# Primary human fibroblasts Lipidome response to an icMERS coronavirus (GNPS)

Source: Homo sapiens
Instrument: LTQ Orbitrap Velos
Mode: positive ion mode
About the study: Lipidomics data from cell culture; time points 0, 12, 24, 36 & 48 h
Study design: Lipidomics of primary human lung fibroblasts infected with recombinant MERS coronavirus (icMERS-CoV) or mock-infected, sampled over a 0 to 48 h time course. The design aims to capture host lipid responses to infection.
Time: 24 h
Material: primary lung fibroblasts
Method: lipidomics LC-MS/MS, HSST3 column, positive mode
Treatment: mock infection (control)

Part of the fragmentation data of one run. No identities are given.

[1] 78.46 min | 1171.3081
684.8576 142
697.2080 148
879.2877 137
919.8453 273
1059.3132 182
1073.1854 284
1085.4872 185
1111.9973 193
1127.5326 159
1128.3682 171
1135.4642 207
1141.1740 177
1153.4635 999
1154.3837 255

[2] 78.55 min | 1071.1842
354.4267 52
736.5120 41
772.7781 72
953.2701 69
960.8470 47
1006.0095 65
1008.3855 66
1011.1257 98
1012.7523 78
1015.2151 43
1036.3848 83
1053.3358 325
1054.3745 999
1055.2599 124

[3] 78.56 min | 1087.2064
106.8762 931
111.1299 889
115.1538 841
131.8383 808
152.1019 822
208.1815 781
243.2910 880
282.2351 888
293.8561 916
377.6649 854
663.4708 999
775.9951 859
948.2460 866
1026.9659 775

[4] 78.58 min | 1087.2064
653.6203 99
677.7040 93
848.6062 135
875.8241 94
879.1213 91
905.0776 162
971.8751 112
1001.9054 129
1017.3102 90
1028.0249 240
1029.1196 87
1052.3635 94
1069.2047 999
1070.2791 571

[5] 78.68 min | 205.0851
107.1193 67
109.1269 190
121.1379 85
123.1547 146
143.1630 67
145.1870 137
147.1281 155
149.1542 999
159.1716 100
164.0879 176
170.1621 47
177.2075 103
187.1904 587
188.1371 164

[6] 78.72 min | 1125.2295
381.6708 138
561.5995 150
587.6295 127
917.0221 163
980.8188 121
1008.8373 168
1027.2592 171
1036.9423 166
1053.4972 121
1066.3828 189
1090.5520 126
1107.3281 722
1108.4127 999
1116.0225 169

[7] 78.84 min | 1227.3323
947.3035 47
982.5306 49
1026.8268 43
1097.5720 49
1112.3168 47
1118.9745 75
1154.3997 62
1167.3126 82
1169.4065 49
1174.4709 64
1184.3176 58
1192.4363 72
1209.4449 275
1210.4491 999

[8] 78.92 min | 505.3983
281.0717 110
283.1777 131
403.3245 54
405.4319 59
413.2992 52
415.3123 80
417.2093 89
445.4273 175
447.4604 154
470.5029 78
475.6813 83
487.5027 999
488.4769 410
496.9221 74

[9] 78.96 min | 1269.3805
509.7634 49
694.8629 76
752.0442 47
818.9855 49
957.2511 56
1010.7162 49
1051.1407 58
1126.8794 72
1152.2581 62
1213.4476 52
1225.6067 80
1251.5610 417
1252.5140 999
1254.2987 85

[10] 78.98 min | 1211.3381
785.6815 22
877.1584 23
936.5422 41
943.9028 22
980.1652 24
1049.5358 32
1151.2434 57
1169.5200 30
1175.7930 31
1176.7025 38
1178.9962 34
1193.4512 197
1194.2633 57
1211.3560 999

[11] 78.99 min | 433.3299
98.9839 999
149.0228 49
208.9523 271
210.9494 320
212.9459 32
320.9185 67
322.9145 46

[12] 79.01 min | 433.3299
127.0560 341
141.0632 313
148.9588 153
208.9695 147
210.8718 123
275.0721 545
289.1074 698
293.1125 144
307.2596 194
318.9607 130
320.8871 999
322.8987 913
415.3581 610
416.2428 361

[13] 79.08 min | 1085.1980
522.5518 71
751.7750 86
832.8247 99
852.1842 93
882.0020 77
896.9198 72
1019.3805 76
1025.2153 186
1027.1006 72
1056.0270 74
1067.0325 535
1068.2552 999
1069.0090 76
1071.2616 81

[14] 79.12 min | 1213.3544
653.8373 328
803.1172 266
840.9656 290
848.6306 220
849.8711 258
901.7091 318
1031.3110 320
1139.9998 272
1153.9226 518
1171.6157 262
1177.4152 300
1195.5311 999
1196.4225 769
1201.1523 256

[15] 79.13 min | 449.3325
85.0569 110
141.1214 507
142.1424 349
289.0387 182
290.1363 520
291.1583 670
308.2364 167
309.2454 318
389.2773 160
391.3188 186
413.4453 90
431.3854 999
432.4152 122
433.1822 132

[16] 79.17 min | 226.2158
141.1250 338
150.1359 240
165.1427 34
166.1529 910
167.1703 999
168.0967 78
169.1210 69
180.1776 63
184.0952 63
185.0942 43
198.2357 41
208.1982 283
209.2193 223

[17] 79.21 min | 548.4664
93.1095 490
95.0851 785
97.1006 496
106.8772 548
120.9953 999
133.0862 826
169.1034 505
311.6636 598
351.8799 472
463.8217 575
491.2574 586

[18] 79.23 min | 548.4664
419.3498 102
463.1680 114
471.4500 148
475.4459 723
488.2773 133
489.3175 157
502.4385 119
503.3260 143
504.4268 118
506.3892 96
513.4857 131
530.4965 999
531.4467 942
539.9744 118

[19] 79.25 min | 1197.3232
675.5106 170
802.9171 215
842.9011 381
861.0844 178
1059.1332 192
1099.1405 174
1101.2582 237
1109.2205 175
1136.0942 201
1150.2651 203
1151.4722 236
1154.0602 177
1177.4849 304
1179.3397 999

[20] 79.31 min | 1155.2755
720.8196 120
755.9335 131
769.1168 120
812.3256 133
821.7029 242
834.8367 131
851.1489 232
923.0992 114
987.2227 124
1023.9932 137
1103.3284 131
1123.4149 168
1137.2347 999
1138.2456 223

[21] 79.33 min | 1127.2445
491.5734 118
524.3729 106
666.9526 107
805.1050 178
856.0151 157
929.5433 103
977.7866 100
997.5085 154
1064.9618 114
1089.3762 188
1097.4546 117
1109.2103 999
1110.2201 206
1111.0166 214

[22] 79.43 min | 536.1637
149.0445 419
167.0550 98
221.0838 109
223.0630 96
239.0944 57
281.0504 659
299.0609 999
341.0168 100
344.9755 125
359.0276 152
415.0354 563
417.8558 72
476.8690 191
503.1062 98

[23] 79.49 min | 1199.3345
572.5690 138
829.8088 177
836.7742 126
838.3197 177
887.1499 113
999.8492 133
1017.2476 122
1018.3983 151
1029.1837 249
1101.2119 197
1117.8822 226
1130.7535 132
1140.0143 201
1181.9731 999

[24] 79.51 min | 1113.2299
742.4712 184
772.8682 258
790.6381 171
815.8248 329
827.3065 245
845.6813 238
867.0653 190
1053.3438 614
1056.1433 193
1067.0020 226
1077.2803 586
1094.8424 331
1095.8013 999
1104.1324 406

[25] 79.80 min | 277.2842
132.1110 337
146.1813 999
259.3018 104

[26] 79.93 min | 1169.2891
730.8270 29
786.4370 27
835.8029 24
945.9760 29
1057.2915 54
1085.2585 51
1107.0188 22
1109.6913 57
1111.7153 22
1128.7076 34
1132.0748 28
1151.5930 148
1152.3849 28
1169.2834 999

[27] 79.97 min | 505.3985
283.1776 90
405.4348 63
417.2268 137
429.4190 133
443.4857 63
445.2824 181
446.3945 64
447.4644 202
461.4306 81
463.2431 104
477.5442 65
487.5402 999
488.7633 147
496.9973 243

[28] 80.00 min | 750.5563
184.0748 96
361.2615 129
364.3296 555
387.3830 280
390.2822 420
392.4313 133
609.5964 107
626.6671 311
665.6957 114
690.5963 121
691.9358 120
731.8746 118
732.7452 999
733.6543 122

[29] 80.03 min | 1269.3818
719.6454 48
807.8336 57
972.5381 62
1039.8265 60
1183.4849 46
1184.7157 118
1196.7367 64
1207.8153 54
1216.6823 48
1225.9060 48
1237.5306 56
1251.5562 132
1252.4965 999
1260.4950 85

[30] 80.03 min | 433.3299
98.9840 999
208.9524 111
210.9495 144

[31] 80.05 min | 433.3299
127.1017 308
141.0860 369
148.9766 142
208.9209 125
210.9296 102
275.0871 538
289.1063 583
293.1579 143
307.2403 129
318.9449 148
320.9315 999
322.9300 794
415.3543 570
416.2463 350

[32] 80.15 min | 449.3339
141.0958 549
142.1083 381
289.1860 334
290.1589 631
291.1489 575
307.3011 156
308.3181 196
309.2915 146
389.2440 214
391.2944 157
413.3722 113
431.3983 999
432.2799 256
433.2333 166

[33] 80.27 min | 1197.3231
779.6306 39
849.7666 47
900.1941 47
912.9792 44
1026.1790 39
1040.8563 73
1110.8137 44
1135.5009 49
1136.4592 43
1137.4550 81
1153.2645 49
1155.3278 91
1179.3925 190
1197.3379 999

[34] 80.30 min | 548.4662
108.0773 333
120.9951 666
133.0852 999
134.8854 305
135.8827 264
185.1539 306
302.0267 349
351.9763 343
384.2704 316
390.6546 339
468.8461 326
548.4581 381

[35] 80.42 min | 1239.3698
637.7016 186
879.0250 100
946.2235 377
955.3816 147
957.5438 192
1071.9834 106
1141.4429 219
1159.1625 151
1163.7189 107
1165.3284 188
1179.1863 350
1189.8950 92
1221.3748 999
1222.1604 595

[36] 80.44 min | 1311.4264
609.3286 52
708.7704 133
942.0754 53
948.5647 55
972.9922 53
1007.0707 59
1223.4491 60
1248.0834 66
1250.1639 68
1258.6685 51
1266.8617 104
1293.7981 163
1294.6656 999
1302.1764 63

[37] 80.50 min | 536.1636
149.0445 459
167.0549 114
221.0837 103
223.0629 99
239.0940 66
281.0503 679
299.0609 999
341.0168 93
344.9755 121
359.0275 151
415.0353 565
417.8558 104
476.8690 224
503.1067 101

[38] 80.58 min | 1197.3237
629.7774 433
638.8088 625
836.7296 366
858.9042 375
884.2522 515
921.9607 452
943.1082 427
1044.1490 539
1123.5829 351
1126.4133 427
1157.4818 460
1181.3037 999
1182.5028 759
1191.0096 533

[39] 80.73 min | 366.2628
278.2548 77
279.3231 79
281.3417 73
293.2186 59
305.3614 62
306.1898 129
307.2267 162
308.2909 207
320.3275 67
322.3246 82
324.3163 184
331.3403 113
348.2913 999
349.3336 668

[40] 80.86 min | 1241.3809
638.3457 275
713.7755 182
822.9807 262
828.1333 244
974.1237 185
1035.2915 181
1045.1438 187
1118.5507 218
1135.5449 187
1143.1813 258
1181.4008 999
1205.4021 203
1223.0629 709
1224.3477 265

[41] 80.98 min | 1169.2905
385.6821 149
715.9702 148
822.7524 152
962.3284 151
1025.2271 192
1056.3134 206
1071.0356 217
1081.9166 340
1109.6279 141
1123.5159 143
1134.0864 158
1143.0625 168
1151.2083 999
1152.0052 203

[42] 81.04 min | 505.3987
281.2760 148
283.0712 125
355.0637 103
417.1549 137
429.4337 71
445.3567 341
447.3969 180
459.3159 73
461.1729 73
469.5073 75
487.4808 999
488.4054 268
489.1653 85
497.1266 491

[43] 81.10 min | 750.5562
201.1606 101
364.3042 525
387.2720 423
390.3196 459
392.4172 336
609.6521 295
626.7646 374
632.3972 105
663.7267 144
674.5787 128
690.6818 399
692.6187 100
732.6262 999
733.5819 206

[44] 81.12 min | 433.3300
127.1367 314
141.0872 393
148.9731 112
210.9616 130
275.2245 515
289.0795 523
293.1677 120
307.2024 151
318.9990 172
320.9399 999
322.9220 650
375.2912 92
415.3600 397
416.2789 275

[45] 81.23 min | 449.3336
100.1342 101
141.1310 541
142.1405 319
143.1077 132
289.1382 204
290.2346 621
291.1695 503
308.2353 188
309.1589 170
389.2052 207
391.2527 153
413.6891 120
431.3979 999
432.3888 228

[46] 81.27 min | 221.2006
124.0571 43
133.0317 75
138.0850 30
151.0780 66
161.1460 234
161.8996 62
165.1192 214
177.1411 69
179.1900 129
185.1447 64
203.1796 999

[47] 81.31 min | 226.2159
86.1091 460
100.1011 341
123.0962 86
141.0852 224
150.1201 225
155.1156 58
166.0927 883
167.1215 999
168.1142 70
169.2171 46
180.1126 77
184.1226 46
208.1413 249
209.1809 224

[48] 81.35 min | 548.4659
109.1005 873
120.9953 999
133.0854 954
135.1769 652
159.0354 590
210.9168 647
243.0597 561
251.1738 558
254.8278 539
296.3340 678
312.3444 495
434.1861 587
456.1917 578
534.4865 566

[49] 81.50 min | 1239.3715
650.7982 475
721.9126 484
749.0488 425
833.2230 391
940.0541 754
952.0460 663
994.3329 560
1107.1515 436
1111.2429 704
1154.3381 507
1193.2976 447
1202.8568 664
1209.5776 690
1221.3156 999

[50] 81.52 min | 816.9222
184.0079 999
758.5417 283
799.7402 621
800.8551 749

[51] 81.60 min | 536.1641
149.0445 429
167.0550 118
221.0837 113
223.0628 99
239.0943 71
281.0504 649
299.0609 999
341.0165 96
344.9755 120
359.0275 154
415.0352 596
417.8558 99
476.8689 237
503.1066 119

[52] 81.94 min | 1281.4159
593.8340 402
900.8433 434
955.3074 825
989.1477 440
1071.8850 505
1078.2980 490
1141.6674 999
1195.4871 969
1211.7167 545
1237.7433 331
1240.5284 358
1245.7512 756
1264.8597 470
1272.2346 446

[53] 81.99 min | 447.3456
85.0880 198
99.0628 157
141.0669 655
148.9309 60
289.0788 999
307.1436 293
431.0032 71

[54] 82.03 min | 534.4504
350.0792 109
385.3628 128
417.2902 66
447.4421 74
449.3108 92
460.3156 75
476.5590 224
478.4681 80
490.3649 109
498.7272 120
499.4213 204
506.6850 83
516.4844 999
517.4414 787

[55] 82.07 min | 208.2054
166.1584 7
208.2053 999

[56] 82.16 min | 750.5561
364.2953 999
387.1984 712
390.3186 804
392.3059 390
626.7130 273
641.0679 138
652.7227 249
665.5480 142
690.7136 303
692.7229 309
707.6052 218
715.6206 294
732.4026 857
733.3840 748

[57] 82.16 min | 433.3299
98.9839 999
208.9523 214
210.9494 261
212.9462 35
320.9176 51
322.9154 35

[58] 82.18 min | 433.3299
85.1049 152
127.1141 287
141.0981 308
210.9598 125
275.1371 401
289.2439 383
293.2307 112
307.2308 105
318.9479 102
320.9610 999
322.0311 114
322.9547 726
415.3441 354
416.3737 294

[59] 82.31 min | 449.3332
99.0304 191
141.1559 664
142.1366 510
289.1933 284
290.1619 585
291.2340 697
308.3315 220
309.2139 280
389.3047 233
391.3631 183
407.3930 126
413.4762 152
431.3571 999
432.2937 221

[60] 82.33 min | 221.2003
91.0516 39
104.1448 92
123.1341 41
127.0558 86
137.1743 60
161.0605 243
162.9741 263
165.1025 181
175.2158 202
179.1645 158
193.1576 317
203.1420 999
204.0739 176

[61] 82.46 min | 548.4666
109.1009 553
120.9946 999
128.0514 460
133.0852 856
143.0661 498
149.9151 450
231.7781 556
260.8514 759
332.8751 538
382.3412 528
407.1489 558
441.1856 544

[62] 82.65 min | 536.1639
149.0444 462
167.0549 116
221.0835 110
223.0629 103
239.0941 59
281.0502 669
299.0608 999
341.0168 99
344.9752 133
359.0274 156
415.0352 562
417.8554 106
476.8690 258
503.1060 84

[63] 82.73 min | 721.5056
184.1012 333
578.8080 164
595.4740 229
606.7356 300
636.4645 298
659.7665 165
660.8557 158
661.6799 375
663.3759 400
685.7728 204
702.8091 382
703.6838 999
704.7207 714
705.5720 225

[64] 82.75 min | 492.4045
325.2617 137
343.1200 187
349.2625 95
407.3469 95
408.2295 90
432.2209 108
433.4304 171
434.3230 197
447.3835 999
450.2593 100
457.4053 91
474.4156 810
475.4546 425
483.8050 104

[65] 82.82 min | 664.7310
352.4347 158
551.3324 33
552.3844 142
607.5071 138
608.4623 999
629.6371 54
646.8345 458
647.7987 286

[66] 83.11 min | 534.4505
293.2113 98
296.3383 265
347.3099 101
408.4406 98
449.4922 93
474.1707 437
475.0874 146
476.2850 307
488.4063 107
490.4691 97
491.2195 100
516.5043 999
517.4011 612
525.4376 98

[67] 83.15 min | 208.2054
166.1586 7
208.2052 999

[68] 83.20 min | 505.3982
271.2967 63
281.1467 158
283.1195 143
355.1044 97
421.0231 57
445.3303 156
446.4117 91
447.3018 181
463.3025 105
469.5424 91
487.4757 999
488.4658 149
489.3160 98
496.9714 158

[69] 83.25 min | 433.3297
98.9840 999
149.0228 47
208.9522 197
210.9494 263
320.9185 35
322.9151 31

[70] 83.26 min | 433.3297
85.0760 161
127.0569 398
141.0002 409
149.0600 145
210.9595 144
275.0441 567
289.1510 541
293.1584 220
307.1678 139
320.9215 999
321.9462 111
322.9787 805
415.3906 412
416.3220 446

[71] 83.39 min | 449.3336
99.1313 134
100.0575 92
141.0703 415
142.1180 328
289.2631 169
290.1916 423
291.1723 400
308.2260 107
309.2640 278
389.3365 176
391.3217 96
431.3894 999
432.3042 212
433.2403 134

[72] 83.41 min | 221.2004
109.1275 66
111.1410 65
118.1573 123
133.1315 81
161.1758 191
162.0802 88
163.1889 189
165.0939 283
175.2166 313
179.1605 103
180.0890 93
193.1318 133
203.2050 999
204.1133 233

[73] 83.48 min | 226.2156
86.0779 420
100.1060 344
123.1445 98
141.1111 271
150.0566 247
155.1828 66
166.0795 999
167.1144 916
168.0432 61
180.1363 47
184.1266 49
193.2119 35
208.1909 251
209.1202 185

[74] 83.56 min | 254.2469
100.1081 467
114.0392 163
150.1108 116
178.1615 228
180.1873 100
191.0457 115
195.2057 999
208.2510 88
212.1650 213
218.2610 121
220.2493 125
226.1648 190
236.1498 904
237.2322 728

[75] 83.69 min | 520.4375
282.3264 56
371.1429 183
444.2373 30
457.4999 60
458.3911 37
460.8156 95
461.6599 47
477.3288 33
484.4483 46
502.4221 337
503.3625 999
504.2993 48

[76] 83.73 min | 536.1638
149.0445 460
167.0550 110
221.0837 117
223.0629 95
239.0941 54
281.0503 650
299.0609 999
341.0167 94
344.9754 140
359.0274 164
415.0354 559
417.8560 115
476.8690 246
503.1067 80

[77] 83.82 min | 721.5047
184.0367 412
387.3887 131
537.5979 131
595.3583 449
597.7963 151
606.6539 280
623.5905 149
661.5120 412
662.6184 231
685.8484 192
702.6663 171
703.6610 999
704.6364 689
705.6320 324

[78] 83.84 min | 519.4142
281.2159 75
379.3607 86
443.4456 74
459.4828 226
460.2574 101
461.3338 317
473.3395 138
474.2653 58
475.3704 78
477.4673 62
483.5005 193
501.4645 999
502.4027 179
503.1812 185

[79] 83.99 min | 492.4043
250.3168 88
325.2281 108
343.1737 228
393.3083 86
429.3418 106
432.3450 141
433.3061 195
434.2357 181
446.4234 93
447.3919 999
448.4021 110
457.2993 157
474.4453 926
475.3508 659

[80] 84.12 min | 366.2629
239.1832 200
240.1461 90
251.2430 66
281.1213 171
306.2883 175
307.3052 82
308.1781 131
320.3162 152
323.2652 81
324.2554 67
331.3409 72
338.3165 88
348.1901 999
349.2637 529

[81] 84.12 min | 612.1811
149.0444 138
221.0838 214
223.0801 98
239.0941 130
281.0500 81
285.0089 132
287.0063 98
299.0605 123
301.0585 116
355.0691 635
356.0695 376
357.0666 999
402.9814 90
417.0339 132

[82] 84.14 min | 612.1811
221.0325 48
281.1205 49
283.1617 58
355.0512 558
356.0487 390
357.0625 999
373.1830 49
417.1109 32
527.2822 30
579.2258 69
593.5908 139
594.6689 105
595.4860 130

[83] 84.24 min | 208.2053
166.1586 7
208.2054 999

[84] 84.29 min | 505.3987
281.1139 102
282.1203 55
283.0715 122
393.3968 52
417.3904 65
427.4264 66
445.3893 137
447.2846 63
469.4534 152
475.7661 44
487.4658 999
488.4621 190
489.2220 50
497.1609 229

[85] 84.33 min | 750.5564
184.1735 183
361.3204 197
364.2828 608
387.3472 233
390.3508 361
626.8172 544
652.7010 353
665.2124 244
674.5605 144
690.6628 209
707.6854 213
732.0448 171
732.6859 999
733.6565 501

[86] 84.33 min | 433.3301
98.9840 999
149.0231 36
208.9524 198
210.9495 283
212.9468 33
320.9188 33

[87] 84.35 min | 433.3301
127.1012 297
141.1295 342
148.9962 116
208.9977 128
210.9817 116
275.0832 588
289.1274 567
293.1742 149
307.1743 110
318.9705 176
320.8886 999
322.8754 808
415.3671 390
416.3667 381

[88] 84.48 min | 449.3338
85.0663 194
141.0726 412
143.1721 137
289.1203 304
290.2111 634
291.2307 726
308.2858 176
309.2108 329
389.3770 237
391.2838 242
413.4856 127
431.3788 999
432.3275 276
433.1730 160

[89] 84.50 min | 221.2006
81.1109 43
122.0535 59
123.1582 57
135.0718 50
162.1316 53
165.1876 247
175.2257 136
179.1971 290
179.9733 62
185.1793 97
193.1969 117
203.1546 999
204.1240 59
205.1672 50

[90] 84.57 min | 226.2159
86.0937 426
123.1443 64
140.1450 30
141.1136 262
150.1776 225
154.1820 32
166.0767 999
167.1917 770
168.1932 68
169.1331 52
184.1326 56
208.1905 212
209.2623 160

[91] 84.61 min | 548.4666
97.1013 536
106.8771 552
120.9962 643
133.0859 999
135.9541 371
146.1915 423
156.8933 442
179.1870 452
192.1144 415
192.1604 417
204.1205 403
305.1324 499
430.8026 387
509.4178 419
